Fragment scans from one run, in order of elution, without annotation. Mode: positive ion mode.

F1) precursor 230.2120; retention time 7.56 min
mz,intensity
81.070,303
83.086,366
95.086,432
97.065,185
97.101,479
107.086,243
111.081,168
121.101,533
125.096,188
135.117,317
139.112,169
177.164,999
195.175,525
212.201,268

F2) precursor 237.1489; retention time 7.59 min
mz,intensity
93.070,100
107.086,97
113.060,83
123.081,340
125.096,179
135.117,90
145.101,128
159.117,122
163.112,82
177.092,95
177.128,184
205.123,109
219.139,159
237.149,999

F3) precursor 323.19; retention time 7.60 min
mz,intensity
81.070,486
95.086,503
105.070,477
107.086,520
109.065,507
119.086,470
121.102,501
133.101,464
151.076,577
175.112,720
193.123,650
231.102,469
305.175,719
323.185,999

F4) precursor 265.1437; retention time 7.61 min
mz,intensity
105.070,390
107.086,486
119.086,445
131.086,417
145.102,655
159.117,660
173.097,521
187.112,715
205.123,876
215.107,354
219.138,508
233.118,460
247.134,579
265.144,999

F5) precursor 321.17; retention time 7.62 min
mz,intensity
91.055,263
93.070,189
107.086,223
109.065,200
119.086,206
133.102,208
145.102,242
159.117,187
161.096,199
243.139,226
257.154,218
303.159,370
303.195,322
321.168,999

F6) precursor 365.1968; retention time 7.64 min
mz,intensity
81.070,391
107.086,511
109.065,397
119.086,433
133.101,455
145.101,472
259.170,502
277.180,663
283.169,393
287.164,501
301.180,552
329.175,589
347.186,799
365.196,999

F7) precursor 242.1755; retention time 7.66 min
mz,intensity
81.070,323
91.054,122
105.070,182
119.086,166
121.101,137
123.117,220
133.101,122
147.117,999
157.101,107
165.128,566
175.112,203
182.154,452
193.123,335
210.149,277

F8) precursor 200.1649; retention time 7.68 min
mz,intensity
81.070,999
85.065,578
91.054,106
95.086,993
97.065,80
99.081,90
105.070,144
119.086,161
121.101,129
123.117,169
137.133,93
147.117,600
165.128,424
183.138,191

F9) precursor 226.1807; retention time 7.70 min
mz,intensity
79.055,213
81.070,760
93.070,342
95.086,726
107.086,494
121.101,239
131.086,498
147.117,186
149.133,227
163.148,213
173.133,999
191.143,225
209.154,191
226.181,169

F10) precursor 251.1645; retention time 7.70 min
mz,intensity
83.086,667
95.086,249
97.065,667
107.086,540
111.081,313
121.101,272
133.101,229
145.102,243
147.117,257
149.096,349
175.112,277
191.143,419
233.154,640
251.164,999

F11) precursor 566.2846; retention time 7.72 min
mz,intensity
77.006,45
95.016,129
99.044,30
145.068,99
147.047,168
189.094,43
191.073,29
202.108,43
225.043,999
227.023,151
249.080,148
251.059,470
295.085,205
548.323,131

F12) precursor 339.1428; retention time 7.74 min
mz,intensity
81.070,304
95.086,249
105.070,221
107.086,265
119.086,239
121.101,288
133.101,276
145.101,242
154.123,451
171.149,285
261.149,304
307.238,402
321.170,275
339.142,999

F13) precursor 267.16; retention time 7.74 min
mz,intensity
93.070,188
95.086,216
97.065,331
107.086,188
133.101,220
151.112,206
175.112,220
189.128,325
193.122,375
207.138,979
217.123,626
235.133,977
249.149,330
267.160,999

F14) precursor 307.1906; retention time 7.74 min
mz,intensity
81.070,340
95.086,355
99.044,360
105.070,340
119.086,338
159.117,384
187.112,366
189.128,490
191.070,455
229.123,452
247.133,570
275.128,415
289.180,570
307.190,999

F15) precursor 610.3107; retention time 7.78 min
mz,intensity
77.006,51
89.060,39
95.016,146
145.068,58
147.048,242
184.074,22
189.094,32
191.074,57
192.138,57
225.043,999
227.022,140
249.080,188
251.059,414
295.085,214

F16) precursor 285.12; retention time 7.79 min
mz,intensity
93.070,31
95.086,29
107.086,33
119.086,35
133.101,28
147.117,27
161.096,27
189.128,33
212.108,34
235.134,27
239.119,145
250.189,56
267.113,762
285.123,999

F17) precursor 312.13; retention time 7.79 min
mz,intensity
107.086,17
109.101,19
146.097,22
160.112,32
161.121,52
191.107,23
240.176,84
263.129,26
276.152,999
277.147,24
277.179,24
294.220,44
295.155,24
312.128,529

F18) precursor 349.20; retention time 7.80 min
mz,intensity
95.086,264
99.044,268
107.086,295
119.086,321
157.101,258
159.117,263
171.117,245
183.117,242
197.133,237
271.134,259
313.181,289
331.154,297
331.191,472
349.201,999

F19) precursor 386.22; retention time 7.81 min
mz,intensity
103.039,45
119.049,36
120.053,40
121.055,22
152.107,21
164.107,107
192.139,59
193.142,132
194.145,117
195.147,58
206.154,645
224.165,999
262.144,29
294.170,128

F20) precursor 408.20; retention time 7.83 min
mz,intensity
95.086,168
107.085,163
109.101,113
119.086,130
123.080,157
133.101,121
206.154,213
345.170,147
355.191,151
373.161,172
373.202,175
391.169,193
391.220,164
408.201,999

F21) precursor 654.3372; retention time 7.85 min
mz,intensity
77.006,25
89.060,94
95.016,127
133.086,27
145.067,24
147.048,228
189.092,28
192.139,31
225.043,999
227.023,120
249.079,171
251.059,411
295.086,180
447.347,32

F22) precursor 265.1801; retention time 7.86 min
mz,intensity
97.065,215
131.086,259
135.081,620
145.101,277
149.096,258
159.117,258
187.148,185
189.128,243
191.143,506
205.123,193
205.159,181
233.154,669
247.133,300
265.180,999

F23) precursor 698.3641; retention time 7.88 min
mz,intensity
77.006,59
89.060,83
95.016,125
133.086,47
145.069,48
147.047,261
191.074,63
207.033,24
225.043,999
227.022,179
249.080,200
251.059,397
295.085,216
447.348,23

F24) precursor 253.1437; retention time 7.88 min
mz,intensity
81.070,80
85.065,167
109.065,169
113.060,174
127.075,186
141.055,213
151.076,145
175.112,80
179.070,268
197.081,626
207.138,999
221.118,414
235.133,113
253.144,758

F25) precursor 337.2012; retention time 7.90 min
mz,intensity
81.070,115
97.029,190
107.086,112
123.081,108
133.101,118
151.076,277
189.128,126
207.138,126
217.123,112
235.133,616
301.238,121
305.175,121
319.191,132
337.202,999

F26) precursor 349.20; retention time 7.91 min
mz,intensity
81.070,259
93.070,266
105.070,238
107.086,307
119.086,259
133.101,257
145.101,232
151.076,250
229.123,260
271.135,237
313.180,267
331.154,275
331.191,455
349.201,999

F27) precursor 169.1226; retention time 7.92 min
mz,intensity
81.070,91
91.054,115
93.070,999
95.049,26
105.070,150
107.086,104
109.065,31
109.101,75
111.081,239
113.060,22
123.117,106
133.101,456
151.112,126
169.122,34

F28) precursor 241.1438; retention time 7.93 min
mz,intensity
93.070,69
107.086,96
121.101,118
123.081,128
131.086,124
135.117,55
149.096,113
159.081,83
163.112,147
167.107,265
177.091,127
191.107,431
209.118,999
241.143,58

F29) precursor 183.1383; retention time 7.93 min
mz,intensity
81.070,99
85.065,56
91.054,68
93.070,781
95.086,91
105.070,97
107.086,64
109.101,109
113.964,76
123.081,82
123.117,156
125.096,999
133.101,467
151.112,198

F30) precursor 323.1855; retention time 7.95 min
mz,intensity
95.086,485
101.060,617
107.086,489
119.085,479
133.101,473
145.101,542
159.117,512
185.133,683
227.143,521
245.154,510
255.215,599
273.149,463
305.175,643
323.184,999

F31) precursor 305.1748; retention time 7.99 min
mz,intensity
81.070,254
95.086,249
107.086,290
109.065,238
119.086,286
121.101,258
135.081,327
145.101,224
157.102,222
159.117,253
205.123,223
245.154,220
287.165,452
305.174,999

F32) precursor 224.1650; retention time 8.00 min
mz,intensity
124.076,16
136.076,20
148.076,12
150.092,30
152.107,38
162.091,9
163.100,35
164.107,218
178.123,42
178.159,12
180.139,14
194.097,9
206.154,657
224.165,999

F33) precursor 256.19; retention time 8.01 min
mz,intensity
95.085,14
109.101,13
133.101,24
152.107,16
161.097,20
164.107,87
178.122,15
195.138,14
206.154,360
215.147,22
224.165,999

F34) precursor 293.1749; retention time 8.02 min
mz,intensity
85.065,882
95.086,999
99.081,934
107.086,589
119.086,690
125.096,686
145.101,660
149.096,849
157.102,564
159.117,777
173.133,564
215.143,669
275.201,986
293.175,809

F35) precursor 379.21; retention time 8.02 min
mz,intensity
95.086,623
105.070,522
107.086,795
119.086,575
123.081,519
133.101,525
135.081,568
145.101,562
149.096,536
157.101,572
255.139,529
269.154,560
301.144,618
379.211,999

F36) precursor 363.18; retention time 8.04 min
mz,intensity
93.070,232
95.086,249
105.070,226
107.086,209
109.065,242
119.086,258
271.169,212
285.149,229
299.165,224
303.160,217
317.176,219
345.170,339
345.208,220
363.180,999

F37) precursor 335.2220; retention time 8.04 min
mz,intensity
81.070,232
95.086,318
159.117,245
167.071,212
171.117,265
173.133,415
205.123,360
217.123,272
219.139,340
243.138,437
299.200,456
305.211,545
317.211,999
335.222,537

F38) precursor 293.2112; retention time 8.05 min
mz,intensity
81.070,404
85.065,512
93.070,407
95.086,618
99.081,455
107.086,542
109.101,462
119.086,459
121.101,569
135.081,392
145.102,393
159.117,491
275.201,425
293.211,999

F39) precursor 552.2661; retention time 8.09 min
mz,intensity
87.044,346
105.055,62
107.086,17
133.102,16
155.071,999
173.081,245
191.092,96
241.107,129
259.118,259
277.129,96
345.155,115
363.165,67
431.191,19
447.347,23

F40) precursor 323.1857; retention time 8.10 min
mz,intensity
95.086,102
105.070,119
107.086,130
119.086,121
133.101,111
145.102,135
157.102,117
159.117,109
227.144,123
245.154,511
255.138,332
273.149,999
305.175,142
323.184,175

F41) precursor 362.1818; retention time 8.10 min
mz,intensity
81.070,22
87.044,143
95.086,16
109.065,17
109.101,16
119.086,23
143.070,15
149.024,18
155.071,999
165.092,19
173.081,101
241.107,115
259.118,148
345.155,177

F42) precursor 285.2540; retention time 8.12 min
mz,intensity
85.065,44
88.112,127
110.060,17
111.044,12
152.144,20
170.154,615
180.139,16
197.165,43
198.149,999
267.243,23

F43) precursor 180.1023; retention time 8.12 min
mz,intensity
93.058,10
97.992,35
107.073,13
108.081,18
116.002,15
120.045,64
120.081,9
137.047,272
152.071,857
165.079,230
180.102,999

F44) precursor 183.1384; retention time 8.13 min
mz,intensity
81.070,49
91.054,75
93.070,999
95.086,40
105.070,88
107.086,57
109.101,31
123.081,30
123.117,68
125.096,749
133.101,523
151.112,209
165.128,25
183.138,42

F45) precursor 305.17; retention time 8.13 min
mz,intensity
95.086,185
105.070,165
107.086,196
109.065,145
119.086,192
121.101,163
135.081,175
145.102,159
157.102,160
171.117,164
245.154,159
259.170,172
287.165,352
305.174,999

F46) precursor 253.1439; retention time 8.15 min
mz,intensity
109.065,192
127.076,149
133.101,120
137.060,155
147.117,100
151.076,166
175.112,115
179.071,285
193.123,107
197.081,606
207.138,924
235.133,143
235.170,124
253.144,999

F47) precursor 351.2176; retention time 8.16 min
mz,intensity
81.070,500
93.070,501
95.086,806
107.086,715
109.102,547
119.086,534
121.102,529
133.102,586
137.060,529
287.200,524
315.196,878
333.170,547
333.207,670
351.217,999

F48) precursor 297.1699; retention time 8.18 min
mz,intensity
109.065,179
113.000,102
145.102,85
151.076,176
159.117,83
187.112,282
193.123,999
205.123,239
219.139,141
233.118,171
243.139,147
261.149,380
265.144,139
279.160,88

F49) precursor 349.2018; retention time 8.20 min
mz,intensity
93.070,383
95.086,373
107.086,383
109.065,371
119.086,369
121.102,361
151.076,354
159.117,359
257.154,315
271.168,343
285.185,308
313.180,309
331.191,635
349.201,999

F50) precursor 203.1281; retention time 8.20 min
mz,intensity
83.086,999
93.070,60
95.086,41
97.065,28
111.081,802
121.065,53
125.096,48
129.091,59
139.053,27
139.076,424
143.107,171
157.086,397
171.102,43
189.112,734

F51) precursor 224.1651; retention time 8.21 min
mz,intensity
110.060,22
124.076,14
136.076,21
138.092,55
148.076,14
150.091,28
152.107,43
163.100,41
164.107,233
178.123,49
178.159,15
180.138,18
206.154,758
224.165,999

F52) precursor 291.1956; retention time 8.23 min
mz,intensity
85.065,259
95.086,270
107.086,213
119.086,251
121.101,219
123.081,379
133.101,235
135.081,393
145.101,216
157.102,208
171.117,273
273.149,230
273.185,391
291.195,999

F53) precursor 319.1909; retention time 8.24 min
mz,intensity
81.070,257
93.070,319
95.086,279
107.086,294
109.065,223
109.101,222
121.101,241
133.101,282
145.102,441
159.117,219
163.112,327
283.170,270
301.180,586
319.191,999

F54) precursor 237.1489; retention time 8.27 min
mz,intensity
83.049,211
83.086,233
107.086,310
109.101,231
111.044,219
121.101,242
149.133,286
159.117,325
161.096,206
177.128,379
179.107,533
195.138,595
219.138,201
237.149,999

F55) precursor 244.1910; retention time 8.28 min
mz,intensity
81.070,65
83.086,79
93.070,67
97.065,35
107.086,57
121.101,43
149.133,277
159.117,56
166.159,209
167.143,136
177.128,40
184.170,49
194.154,55
212.165,999

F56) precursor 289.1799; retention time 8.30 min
mz,intensity
85.029,316
109.065,158
125.060,149
133.101,287
135.081,138
145.101,178
151.076,757
165.091,134
171.117,153
187.148,186
191.107,175
213.128,136
271.169,999
289.180,641

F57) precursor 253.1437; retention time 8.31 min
mz,intensity
83.049,797
107.086,388
109.101,407
119.086,379
123.081,519
133.101,429
151.076,999
161.096,472
175.112,496
179.107,467
193.122,457
207.138,521
235.133,990
253.144,604

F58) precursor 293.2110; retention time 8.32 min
mz,intensity
85.065,227
95.086,224
99.081,229
105.070,166
107.086,221
109.101,168
119.086,210
121.101,222
125.096,197
135.081,167
145.101,191
159.117,187
275.201,189
293.210,999

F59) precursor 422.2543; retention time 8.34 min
mz,intensity
100.076,441
112.112,245
113.096,127
125.023,469
164.107,60
169.050,144
230.118,130
245.117,100
254.212,105
262.144,999
263.128,267
280.155,273
404.244,374
422.255,254

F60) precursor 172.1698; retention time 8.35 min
mz,intensity
109.101,50
116.107,181
130.159,183
155.107,5
172.170,999

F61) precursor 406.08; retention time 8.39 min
mz,intensity
146.096,21
161.120,148
174.128,78
175.136,19
188.144,18
228.175,27
242.191,125
243.199,21
244.206,999
278.167,135
370.103,78
371.184,24
389.197,23
406.080,764

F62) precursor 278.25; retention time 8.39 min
mz,intensity
135.081,16
162.104,22
163.112,46
177.128,12
233.190,999
278.248,483

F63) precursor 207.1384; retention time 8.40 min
mz,intensity
81.070,41
85.029,149
105.070,44
107.086,35
109.101,81
119.086,59
123.117,136
147.081,49
147.117,86
149.096,66
151.076,34
165.128,58
189.128,58
207.138,999

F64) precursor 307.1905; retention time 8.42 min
mz,intensity
85.065,302
95.086,178
99.081,999
105.070,162
107.086,211
119.086,196
131.086,170
145.102,186
149.096,183
159.117,267
187.112,195
243.175,212
289.180,274
307.190,518

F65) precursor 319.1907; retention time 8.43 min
mz,intensity
93.070,335
95.086,364
107.086,296
119.086,447
121.101,289
145.102,389
157.102,353
159.117,325
183.117,387
185.133,305
199.149,296
241.159,340
301.180,565
319.190,999

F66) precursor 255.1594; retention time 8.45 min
mz,intensity
95.086,53
107.086,48
109.101,158
111.080,38
125.096,52
135.081,50
137.096,64
139.076,116
149.133,121
151.148,102
167.143,70
191.143,41
195.138,999
255.160,96

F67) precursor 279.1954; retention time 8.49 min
mz,intensity
107.086,123
135.081,110
145.101,201
149.096,321
159.117,145
163.112,293
187.148,104
191.107,135
201.164,102
205.159,213
219.175,207
229.159,95
247.170,401
279.195,999

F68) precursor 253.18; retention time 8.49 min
mz,intensity
89.060,999
97.065,33
109.065,43
129.091,43
133.101,33
147.117,28
161.133,86
165.091,115
165.128,36
179.143,351
189.128,44
221.119,64
221.154,196
253.180,247

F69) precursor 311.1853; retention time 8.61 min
mz,intensity
101.060,906
107.086,75
109.065,142
129.055,999
147.117,87
165.128,289
177.091,85
191.107,89
205.085,72
233.154,266
251.164,209
261.149,394
279.159,334
311.186,68

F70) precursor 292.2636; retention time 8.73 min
mz,intensity
113.133,18
135.081,60
180.139,119
191.143,6
247.206,46
251.147,6
292.263,999

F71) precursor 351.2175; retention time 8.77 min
mz,intensity
95.086,174
107.086,251
109.101,137
119.086,158
121.101,144
145.101,134
149.096,140
159.117,142
167.107,213
235.133,999
287.201,313
319.154,127
333.206,163
351.216,374

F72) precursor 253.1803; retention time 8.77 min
mz,intensity
85.065,999
93.070,460
105.070,296
107.086,282
113.060,439
119.086,393
121.101,356
133.101,349
159.117,317
175.148,284
177.128,281
203.143,361
217.159,306
221.154,351

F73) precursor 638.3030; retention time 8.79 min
mz,intensity
87.044,236
105.055,39
155.071,999
173.081,165
191.092,65
241.107,127
259.118,199
277.128,43
327.144,21
345.155,110
363.166,48
431.192,29
447.348,19
449.202,20

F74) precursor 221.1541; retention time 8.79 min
mz,intensity
85.065,818
93.070,999
105.070,279
107.086,213
113.060,271
119.086,249
133.101,210
147.117,230
159.117,216
161.096,234
161.133,292
185.133,303
203.144,400
221.154,585

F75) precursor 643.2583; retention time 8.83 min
mz,intensity
81.070,19
105.070,22
195.063,265
213.074,100
281.100,446
299.110,120
367.138,279
385.148,117
453.174,150
471.185,78
500.485,21
539.209,59
557.222,73
643.256,999

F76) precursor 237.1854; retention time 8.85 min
mz,intensity
81.070,306
105.070,195
107.086,279
109.065,271
109.101,213
127.112,745
133.101,512
145.101,347
151.112,999
155.107,255
159.117,223
177.074,240
177.128,283
237.184,185

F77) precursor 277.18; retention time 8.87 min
mz,intensity
81.070,142
95.086,65
107.086,69
109.065,71
111.044,122
121.101,61
133.101,67
137.060,999
147.117,66
161.096,77
175.112,71
203.180,61
231.175,75
277.179,331

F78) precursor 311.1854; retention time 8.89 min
mz,intensity
95.086,98
101.060,935
107.086,90
109.065,352
129.055,999
135.081,88
165.128,223
177.091,87
191.107,100
223.096,110
233.154,409
251.164,212
261.149,440
279.159,509

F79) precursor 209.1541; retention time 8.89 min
mz,intensity
81.070,330
85.065,206
93.070,202
95.086,859
97.065,252
105.070,349
107.086,999
131.086,303
133.101,767
149.133,211
151.112,358
173.133,514
191.143,286
209.154,319

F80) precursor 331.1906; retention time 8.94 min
mz,intensity
93.070,139
107.086,208
109.101,335
111.081,147
111.117,250
151.076,194
157.102,142
159.081,253
183.117,152
185.097,203
269.191,142
285.185,151
313.180,324
331.191,999

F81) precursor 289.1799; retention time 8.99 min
mz,intensity
95.086,94
107.086,97
109.065,122
121.101,128
149.060,656
149.096,120
151.076,115
161.133,114
171.117,107
189.128,225
191.107,230
207.138,245
271.169,507
289.180,999

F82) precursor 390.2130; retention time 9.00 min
mz,intensity
83.049,87
85.029,23
95.086,29
101.060,153
111.044,523
123.081,22
129.055,197
141.091,19
147.065,48
169.086,170
187.097,999
227.128,119
245.139,86
373.186,974

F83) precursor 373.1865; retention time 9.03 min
mz,intensity
83.049,139
85.029,27
95.086,47
101.060,236
111.044,723
123.081,37
129.055,279
141.091,36
147.065,66
169.086,167
187.097,999
227.128,101
245.138,56
373.189,347

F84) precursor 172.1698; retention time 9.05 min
mz,intensity
81.070,15
83.086,14
85.101,11
88.076,210
89.071,13
95.086,14
100.076,11
102.092,121
109.101,161
116.107,29
119.086,14
148.977,13
155.107,22
172.170,999

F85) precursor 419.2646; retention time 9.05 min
mz,intensity
79.055,199
81.070,140
83.086,219
93.070,114
97.101,693
107.086,415
125.096,999
135.081,217
153.091,209
189.112,305
203.128,519
217.144,510
259.154,382
401.255,781

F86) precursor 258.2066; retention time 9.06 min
mz,intensity
81.070,121
83.086,89
93.070,49
95.086,105
97.101,72
107.086,100
121.101,83
163.148,260
173.133,102
180.175,288
181.159,120
198.185,50
208.170,81
226.180,999

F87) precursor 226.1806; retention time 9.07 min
mz,intensity
81.070,280
83.086,267
93.070,121
95.086,248
97.101,176
107.086,217
121.101,191
163.148,393
173.133,100
180.175,828
181.159,134
198.185,102
208.170,99
226.180,999

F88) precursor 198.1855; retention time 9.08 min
mz,intensity
81.070,308
83.086,689
95.086,205
97.065,230
97.101,520
100.076,220
107.086,300
111.081,214
114.092,260
121.101,214
125.096,160
163.148,959
181.159,589
198.186,999

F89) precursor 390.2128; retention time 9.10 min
mz,intensity
83.049,83
85.029,34
93.070,30
95.086,43
101.060,134
111.044,483
129.055,153
147.065,39
169.086,172
187.097,904
221.116,33
227.128,134
245.138,83
373.186,999

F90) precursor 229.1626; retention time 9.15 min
mz,intensity
77.006,57
81.070,81
83.086,73
91.021,49
95.086,142
97.101,88
105.037,24
107.086,25
109.101,162
121.101,28
123.117,134
137.133,23
179.180,39
229.162,999

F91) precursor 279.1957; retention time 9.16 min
mz,intensity
107.086,38
119.086,52
131.086,51
145.102,239
159.117,225
163.112,42
173.133,40
191.107,144
201.164,243
205.123,91
205.159,164
219.175,75
247.170,999
279.196,155

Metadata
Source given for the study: environmental samples
Acquired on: Q Exactive
Material: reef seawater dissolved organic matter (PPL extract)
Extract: solid-phase extraction (PPL)
Setting: coral reef, Moorea
Title: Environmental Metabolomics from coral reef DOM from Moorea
